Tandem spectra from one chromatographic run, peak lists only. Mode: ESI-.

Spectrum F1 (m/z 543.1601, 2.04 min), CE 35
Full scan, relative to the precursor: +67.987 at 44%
m/z  norm. int.
75.9003  3
95.9207  3
108.8524  3
259.2870  3
271.2259  5
313.1787  3
339.1745  4
339.1980  100
384.4652  3
407.1854  20
481.5713  3
496.0196  3

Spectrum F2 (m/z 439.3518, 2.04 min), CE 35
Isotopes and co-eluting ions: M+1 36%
m/z  norm. int.
106.9502  94
197.0531  83
225.2470  78
233.7498  85
309.3677  100
330.8968  80

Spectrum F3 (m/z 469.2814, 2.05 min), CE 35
m/z  norm. int.
96.9595  13
112.9849  31
171.1017  7
192.8084  5
225.1848  15
265.9723  5
325.9189  6
333.0720  22
339.1989  25
372.7217  6
378.1227  7
423.1213  23
469.2818  100

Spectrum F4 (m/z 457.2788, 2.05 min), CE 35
m/z  norm. int.
72.9540  83
93.0376  76
93.8730  82
215.8540  80
272.2298  100
393.2316  88

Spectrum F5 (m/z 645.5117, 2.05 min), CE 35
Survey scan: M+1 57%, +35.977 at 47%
m/z  norm. int.
117.1284  50
134.0423  35
154.1125  36
269.2096  47
271.2265  84
295.2253  79
312.1021  44
339.1985  100
599.3602  70

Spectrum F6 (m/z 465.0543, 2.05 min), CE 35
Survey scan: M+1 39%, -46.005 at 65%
m/z  norm. int.
172.1756  25
195.0138  28
225.0059  27
260.8727  27
317.0008  25
327.0189  33
339.1988  60
358.9917  100
377.0019  45

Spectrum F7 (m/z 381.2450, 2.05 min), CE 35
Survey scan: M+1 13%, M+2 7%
m/z  norm. int.
79.9567  3
96.9595  12
131.8937  2
158.0509  2
167.8006  2
174.8058  3
191.9020  2
224.8523  2
239.0730  3
253.0894  10
267.1038  6
295.2259  4
297.2418  9
317.2085  3
379.4311  2
381.2454  100

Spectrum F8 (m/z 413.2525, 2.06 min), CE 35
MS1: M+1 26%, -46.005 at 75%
m/z  norm. int.
76.0492  75
110.9092  76
112.9851  100
255.8851  86

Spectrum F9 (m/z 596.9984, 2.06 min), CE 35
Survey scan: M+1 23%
m/z  norm. int.
102.0138  16
104.9987  81
115.1041  16
182.8739  15
194.8016  15
281.2478  18
295.2259  31
297.2417  100
298.2460  48
339.1981  31
354.1394  18
399.8949  16
404.8331  18
513.3395  22
538.5522  17

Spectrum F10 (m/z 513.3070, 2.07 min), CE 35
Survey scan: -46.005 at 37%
m/z  norm. int.
124.6850  7
158.9749  9
173.4047  68
213.5348  6
513.3082  100

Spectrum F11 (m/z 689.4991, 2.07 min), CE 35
m/z  norm. int.
115.9200  97
150.9678  85
288.3106  73
643.3871  100

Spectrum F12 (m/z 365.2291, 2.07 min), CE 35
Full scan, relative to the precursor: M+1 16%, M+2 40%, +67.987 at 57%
m/z  norm. int.
146.0839  3
151.9739  3
175.9933  3
193.9904  3
255.2316  7
258.0405  3
259.0816  5
279.2319  7
297.2420  100
319.2253  5
334.0899  3
365.2290  23

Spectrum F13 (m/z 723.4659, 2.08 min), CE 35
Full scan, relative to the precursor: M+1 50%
m/z  norm. int.
106.8741  14
187.0975  16
192.7751  12
197.1175  12
210.2687  11
257.1612  12
262.9312  11
295.2276  14
319.2292  20
346.2429  13
419.0390  12
517.3107  13
630.0988  12
723.4728  100

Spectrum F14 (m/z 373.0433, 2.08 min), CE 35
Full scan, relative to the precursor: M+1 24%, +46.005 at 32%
m/z  norm. int.
109.8979  17
240.8906  18
305.2140  100
357.0125  35

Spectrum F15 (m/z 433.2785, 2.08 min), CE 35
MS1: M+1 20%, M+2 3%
m/z  norm. int.
105.0235  12
107.0431  9
112.9849  23
124.0578  10
243.7623  10
279.2317  11
283.7996  10
295.2262  85
297.2420  92
365.2294  100
394.2695  12

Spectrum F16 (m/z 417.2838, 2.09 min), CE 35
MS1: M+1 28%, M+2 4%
m/z  norm. int.
106.9243  54
224.9880  44
289.0521  100
408.9270  51

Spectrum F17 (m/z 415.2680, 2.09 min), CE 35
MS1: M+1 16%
m/z  norm. int.
82.0790  87
227.2017  87
302.7982  100
369.3004  100
396.8047  93

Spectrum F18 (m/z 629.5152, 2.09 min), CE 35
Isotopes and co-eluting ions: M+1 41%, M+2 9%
m/z  norm. int.
179.9254  2
251.2361  3
283.2949  2
295.2268  10
296.2300  6
297.2421  100
409.1225  2

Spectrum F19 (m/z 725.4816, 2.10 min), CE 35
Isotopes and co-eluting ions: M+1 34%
m/z  norm. int.
106.8960  9
125.0970  15
209.1178  8
243.1230  9
255.2323  12
268.9404  8
293.2129  16
329.2332  10
336.8407  9
339.1996  16
557.1003  9
578.2057  8
725.4854  100

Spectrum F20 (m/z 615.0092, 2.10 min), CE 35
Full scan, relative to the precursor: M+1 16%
m/z  norm. int.
104.9986  100
171.8254  3
223.0277  3
247.7750  3
280.2324  3

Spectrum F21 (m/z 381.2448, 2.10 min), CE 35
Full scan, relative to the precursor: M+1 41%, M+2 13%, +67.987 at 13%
m/z  norm. int.
96.9595  6
150.1088  3
176.9000  3
239.0739  4
253.0891  8
291.0970  3
294.1034  3
294.1652  3
295.2263  9
297.2418  9
381.2448  100

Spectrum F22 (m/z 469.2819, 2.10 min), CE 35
m/z  norm. int.
76.0714  8
96.9595  11
112.9850  33
125.0963  18
180.9716  8
187.0961  13
225.1848  17
239.8218  7
315.0612  10
319.1939  7
333.0719  24
423.1206  18
469.2820  100

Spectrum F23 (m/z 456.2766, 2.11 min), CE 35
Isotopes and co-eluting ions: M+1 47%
m/z  norm. int.
140.9624  48
158.1712  52
178.8543  46
228.8687  59
272.2302  100
295.7651  49
300.3679  57
321.2093  51
347.1010  49

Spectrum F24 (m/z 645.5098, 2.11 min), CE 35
m/z  norm. int.
224.1765  49
271.2259  69
295.2267  100
528.5811  55
601.3003  56

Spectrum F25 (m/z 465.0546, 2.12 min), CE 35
m/z  norm. int.
110.0780  64
140.0017  93
190.2394  64
260.8719  100
376.4489  74
404.1428  74
462.2121  85
462.2502  75

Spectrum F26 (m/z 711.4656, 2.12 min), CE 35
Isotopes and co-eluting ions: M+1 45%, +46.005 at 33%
m/z  norm. int.
120.1384  9
125.0973  41
187.0977  12
193.0974  8
222.9881  7
255.2333  21
348.8171  9
711.4731  100

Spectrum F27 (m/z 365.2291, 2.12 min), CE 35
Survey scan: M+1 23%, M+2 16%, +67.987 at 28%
m/z  norm. int.
70.0861  3
126.1392  3
133.9883  4
138.0100  4
161.8960  3
164.9633  4
255.2318  6
297.2420  100
365.2285  30

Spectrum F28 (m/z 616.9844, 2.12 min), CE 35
m/z  norm. int.
84.9901  22
297.2397  6
372.7672  8
375.2376  14
378.8456  7
402.0882  8
437.8752  8
454.9320  7
462.2849  14
480.2954  100
481.2975  40
554.3159  11
570.3450  45
571.3448  19

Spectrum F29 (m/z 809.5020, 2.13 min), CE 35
m/z  norm. int.
101.9652  49
110.0898  58
121.9197  68
123.1178  63
152.8290  75
155.9045  84
240.2925  98
258.1540  92
315.0366  99
478.6723  95
574.8029  100

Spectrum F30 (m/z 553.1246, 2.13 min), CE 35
m/z  norm. int.
100.0140  24
100.9332  33
104.0720  24
112.9852  41
197.1166  65
223.0274  29
225.0063  91
253.2156  53
255.2319  100
281.2474  41
295.2254  56
451.7307  27
474.9820  33
494.3300  28

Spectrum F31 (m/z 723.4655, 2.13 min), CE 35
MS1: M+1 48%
m/z  norm. int.
104.9460  20
125.0971  27
125.8800  19
172.1960  18
255.2327  22
304.2782  18
319.2317  30
723.4732  100

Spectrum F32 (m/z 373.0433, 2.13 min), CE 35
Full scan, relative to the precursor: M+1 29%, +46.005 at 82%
m/z  norm. int.
91.0216  51
174.9556  84
181.9096  52
225.0067  69
276.2912  55
357.0118  100
358.9919  76

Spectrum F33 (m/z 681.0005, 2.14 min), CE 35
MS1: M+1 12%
m/z  norm. int.
84.9900  100
131.1337  3
170.9899  24
188.2417  3
288.0269  3
297.8449  3
411.1689  3
449.9496  3
616.9813  3

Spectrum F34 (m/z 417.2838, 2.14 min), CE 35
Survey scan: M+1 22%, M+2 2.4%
m/z  norm. int.
71.1044  30
96.9595  40
106.9679  31
112.9851  46
247.7669  26
281.2471  100
310.2035  30
321.3459  31
332.2450  27

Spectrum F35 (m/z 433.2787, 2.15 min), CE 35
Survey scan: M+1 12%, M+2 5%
m/z  norm. int.
106.9652  4
127.8985  4
146.9612  4
149.0088  36
165.0400  100
256.2322  4
295.2259  12
297.2422  23
318.3534  5
365.2298  25
371.2924  5
386.8216  5

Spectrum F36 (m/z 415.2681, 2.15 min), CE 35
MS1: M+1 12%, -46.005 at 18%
m/z  norm. int.
89.9394  50
95.1075  50
102.0555  100
142.0506  59
144.9138  49
214.9450  64
295.2266  69
342.7256  53
391.6636  56
399.1736  56

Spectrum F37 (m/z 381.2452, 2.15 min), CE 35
m/z  norm. int.
141.9524  6
172.2085  7
185.1144  5
288.7322  6
297.2426  10
314.9954  7
381.2450  100

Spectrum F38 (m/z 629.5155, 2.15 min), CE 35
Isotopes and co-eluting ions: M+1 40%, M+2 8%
m/z  norm. int.
131.1026  2
295.2272  6
296.2302  4
297.2421  100
551.2105  2

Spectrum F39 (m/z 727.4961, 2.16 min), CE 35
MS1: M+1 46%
m/z  norm. int.
92.9372  21
112.9854  34
116.8448  24
151.9816  21
206.0935  23
224.9964  21
225.1359  23
252.8947  21
295.2281  100
297.2427  26
310.2703  23
321.1387  25
329.2307  27
395.2620  39
705.5289  25
727.4960  84

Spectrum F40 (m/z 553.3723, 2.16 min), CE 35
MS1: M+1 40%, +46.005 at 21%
m/z  norm. int.
88.0579  6
100.9331  14
139.8247  6
158.9744  9
179.1070  9
197.1172  34
240.8908  7
255.2317  51
257.7270  7
281.2468  10
553.3726  100

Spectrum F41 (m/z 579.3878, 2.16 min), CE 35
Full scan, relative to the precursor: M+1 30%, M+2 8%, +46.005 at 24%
m/z  norm. int.
96.9895  5
112.9850  7
115.9728  5
128.0654  5
179.1068  10
197.1172  30
243.7372  5
247.2586  5
266.7333  5
281.2471  52
313.7366  6
315.1424  6
351.8780  5
380.9173  6
398.8319  6
579.3878  100

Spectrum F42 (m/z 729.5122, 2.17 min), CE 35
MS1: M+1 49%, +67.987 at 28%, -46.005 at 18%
m/z  norm. int.
158.9749  16
175.7868  14
191.8153  14
194.0845  14
297.2440  100
301.7551  14
329.2333  17
333.1613  16
609.4705  20
677.4488  14

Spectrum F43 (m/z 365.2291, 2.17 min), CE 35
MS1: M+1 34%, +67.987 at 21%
m/z  norm. int.
62.9283  6
96.9594  13
219.9152  7
297.2418  100
365.2328  67

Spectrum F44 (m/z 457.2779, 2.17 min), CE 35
m/z  norm. int.
111.0808  66
117.9084  39
124.8443  52
144.1051  42
227.2003  70
292.6973  41
301.7476  42
362.0380  48
393.2307  55
411.2471  39
411.2880  100
433.4579  56
446.1937  43

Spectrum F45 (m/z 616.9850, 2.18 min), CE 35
m/z  norm. int.
84.9900  51
89.0771  10
106.9583  10
126.8839  9
142.9281  9
153.1570  12
236.0470  10
343.8628  9
375.2370  18
462.2844  18
478.8520  10
480.2954  100
481.2980  49
515.7157  12
523.0410  9
570.3455  52
571.3472  32
580.8043  11

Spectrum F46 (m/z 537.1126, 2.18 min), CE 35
m/z  norm. int.
112.9849  84
195.9318  14
223.0271  100
239.0588  34
248.9591  27
359.0976  19
402.2479  15
404.2308  17
430.2717  15
432.3542  16
491.1929  15

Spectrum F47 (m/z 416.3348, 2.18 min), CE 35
m/z  norm. int.
65.4168  6
70.3635  7
82.0535  7
83.4490  8
84.0085  34
86.2544  8
86.4897  8
118.7404  7
136.8762  7
143.4691  7
156.3983  8
173.4064  100
183.3486  8
293.5835  8

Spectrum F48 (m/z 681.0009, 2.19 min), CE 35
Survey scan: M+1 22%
m/z  norm. int.
84.9899  100
170.9898  27
183.0693  3
196.9299  4
283.1511  4
458.3599  4
458.7957  3
481.2749  4

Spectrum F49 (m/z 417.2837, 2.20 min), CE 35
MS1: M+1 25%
m/z  norm. int.
84.0086  32
113.8415  19
116.0379  19
152.0481  20
164.8367  20
165.8790  19
264.2526  24
281.2473  100
328.0224  19

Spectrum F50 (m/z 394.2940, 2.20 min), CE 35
m/z  norm. int.
70.1125  15
85.4722  16
126.6624  18
129.6859  17
138.2494  17
173.4019  100
173.4113  74
179.3675  18
290.1130  17

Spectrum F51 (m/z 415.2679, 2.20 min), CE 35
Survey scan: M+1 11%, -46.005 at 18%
m/z  norm. int.
74.0215  61
99.0904  56
102.0553  100
120.8671  74
181.0642  67
285.8446  73
313.2233  59
370.1115  66
400.4347  68

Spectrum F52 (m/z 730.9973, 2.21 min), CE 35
m/z  norm. int.
100.9335  10
115.8368  8
121.8608  8
134.9876  100
148.9526  8
220.9883  17
254.9172  14
260.9417  8
297.2433  18
462.2880  36
544.2654  10
546.3403  9
552.3381  25
594.3820  14
684.4359  25

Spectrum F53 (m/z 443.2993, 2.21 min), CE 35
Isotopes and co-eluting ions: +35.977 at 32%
m/z  norm. int.
83.0497  87
102.9562  100
112.9846  54
262.9549  52

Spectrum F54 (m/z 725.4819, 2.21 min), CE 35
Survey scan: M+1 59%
m/z  norm. int.
140.8314  6
158.0394  7
225.1134  11
255.2330  12
293.2132  10
295.2273  10
317.7480  6
323.7650  6
337.7220  5
352.9939  6
725.4877  100

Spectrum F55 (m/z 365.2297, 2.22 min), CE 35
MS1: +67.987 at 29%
m/z  norm. int.
71.0951  13
73.8915  15
164.8869  14
297.2421  68
315.8023  14
365.2343  100

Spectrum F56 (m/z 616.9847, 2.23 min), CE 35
m/z  norm. int.
84.9901  23
153.8902  8
170.9904  10
184.8282  6
243.2215  8
260.9191  8
324.3104  7
375.2374  17
448.1782  9
472.2930  8
480.2952  100
481.2962  29
560.4158  9
570.3457  68
571.3480  25

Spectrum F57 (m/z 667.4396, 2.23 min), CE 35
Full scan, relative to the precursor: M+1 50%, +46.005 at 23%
m/z  norm. int.
109.9541  10
125.0966  20
134.9866  34
187.0973  13
188.7764  13
204.2413  9
255.2317  16
281.2473  10
287.9069  8
293.3118  9
453.1161  10
519.1033  9
538.9883  9
539.4039  10
540.5740  11
667.4415  100

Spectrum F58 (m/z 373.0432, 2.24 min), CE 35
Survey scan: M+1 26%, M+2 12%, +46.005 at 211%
m/z  norm. int.
91.0217  67
96.9469  36
106.9611  44
124.0152  44
146.9601  51
174.9553  57
225.0061  63
265.8567  56
282.9935  55
357.0129  100

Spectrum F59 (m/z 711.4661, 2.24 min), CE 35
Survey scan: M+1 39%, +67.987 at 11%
m/z  norm. int.
103.9529  17
119.1275  14
151.0934  14
170.9693  15
215.8856  15
225.1129  20
229.2620  16
255.2319  29
281.2490  56
525.3799  20
581.4060  16
617.0138  14
647.3361  18
711.4715  100

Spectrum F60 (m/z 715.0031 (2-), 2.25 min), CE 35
m/z  norm. int.
134.9866  42
147.2914  16
147.3002  19
147.3094  51
147.3188  22
147.3286  18
147.3372  13
147.3476  13
151.5867  12
166.3903  13
173.4047  100
182.3693  12
196.7743  13
199.8154  14
223.0018  14
249.6332  15
256.2361  14
301.0954  14
304.1903  13
432.9147  14
434.2666  14
602.9597  15

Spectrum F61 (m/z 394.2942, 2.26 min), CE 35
m/z  norm. int.
75.9891  79
81.0462  100
86.9837  85
106.9594  69
106.9640  71
180.1939  74
247.2776  77
384.9502  80

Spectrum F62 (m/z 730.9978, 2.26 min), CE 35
m/z  norm. int.
90.1048  7
106.8938  7
106.8985  7
134.9876  100
181.1153  6
220.9879  14
258.1819  8
298.2467  10
345.3022  7
462.2869  16
552.3376  26
594.3843  18
667.7810  6
684.4370  30

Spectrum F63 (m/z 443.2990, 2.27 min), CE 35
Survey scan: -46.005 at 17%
m/z  norm. int.
69.0341  80
69.0362  20
70.9572  24
76.0027  19
104.1291  22
110.9748  26
113.0237  100
179.8684  19
241.0011  21
443.3017  38

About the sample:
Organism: Homo sapiens
Mass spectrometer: Obitrap ID-X Tribrid
Method: HILIC, negative ESI, metabolomics
Decomposition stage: Fresh
Material: tibial bone
Time: 2-10 days (fresh, pre-placement)
Clinical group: deceased body donor
Data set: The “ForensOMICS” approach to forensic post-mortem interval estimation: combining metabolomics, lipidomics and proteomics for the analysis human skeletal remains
